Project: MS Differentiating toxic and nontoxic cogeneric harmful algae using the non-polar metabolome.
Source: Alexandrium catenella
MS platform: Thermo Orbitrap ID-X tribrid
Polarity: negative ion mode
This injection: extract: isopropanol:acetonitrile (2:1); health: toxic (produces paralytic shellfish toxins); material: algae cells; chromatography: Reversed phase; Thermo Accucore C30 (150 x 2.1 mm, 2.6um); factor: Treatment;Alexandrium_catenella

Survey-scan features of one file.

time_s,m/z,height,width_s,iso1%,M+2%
401,1469.368,5.9e5,3,112,-
404,956.719,4.0e7,4,61,22
404,1024.708,1.6e6,4,59,22
404,1270.824,1.5e6,4,68,30
404,1182.826,1.1e6,3,64,23
404,1868.443,6.6e5,3,128,84
404,637.589,6.1e6,3,43,8
404,1387.965,6.3e5,4,73,40
404,705.576,5.7e5,3,39,-
405,1099.746,7.5e5,3,83,-
405,1282.857,6.5e5,4,88,35
406,1075.746,2.5e6,3,69,31
407,1359.878,6.4e5,4,72,35
407,1544.387,5.6e5,3,114,99
409,1125.761,1.6e7,4,74,28
410,1151.778,2.9e6,3,78,35
410,1193.750,6.4e5,4,73,34
410,1025.730,2.4e6,4,69,56
411,1051.746,3.4e6,3,69,24
411,685.543,2.4e6,3,41,10
411,581.562,2.1e6,3,35,9
412,1103.745,3.8e6,3,65,20
412,1177.794,5.6e5,3,90,31
413,1127.777,9.1e5,3,77,21
415,1210.857,1.5e6,3,75,32
416,1236.873,2.9e6,4,80,33
416,158.975,8.4e5,3,-,-
416,894.370,7.8e5,3,41,-
417,953.709,8.1e5,6,61,21
419,1262.940,5.7e5,3,78,34
422,1053.762,2.5e6,4,67,24
424,1079.777,9.6e6,4,70,25
424,1147.765,6.0e5,5,69,29
424,1205.825,1.8e6,3,81,37
424,1105.793,1.7e6,4,69,28
426,1034.789,6.3e5,3,63,21
428,1355.896,5.8e5,3,86,43
428,248.961,6.4e5,19,-,-
432,981.741,1.3e6,7,67,26
436,1357.912,1.3e6,4,90,41
445,1485.975,1.8e6,3,93,51
446,1547.998,2.6e6,6,104,56
449,1385.943,6.2e6,4,89,42
462,1413.975,8.2e5,3,94,49
531,299.099,1.0e6,10,-,-
538,248.961,1.1e6,34,-,-
540,452.923,5.9e5,18,9,-
557,299.099,7.6e5,7,8,8
705,792.860,1.3e6,7,16,5
705,928.835,7.6e5,7,19,-
705,588.897,1.7e6,8,10,5
705,452.923,1.6e6,9,9,3
705,724.872,1.4e6,8,12,4
705,316.948,1.1e6,8,6,-
705,860.848,1.0e6,7,15,5
706,520.911,1.7e6,9,9,3
706,656.885,1.5e6,8,12,4
706,384.935,1.2e6,8,8,3
706,248.961,1.1e6,8,-,-
710,158.975,8.0e5,8,-,-
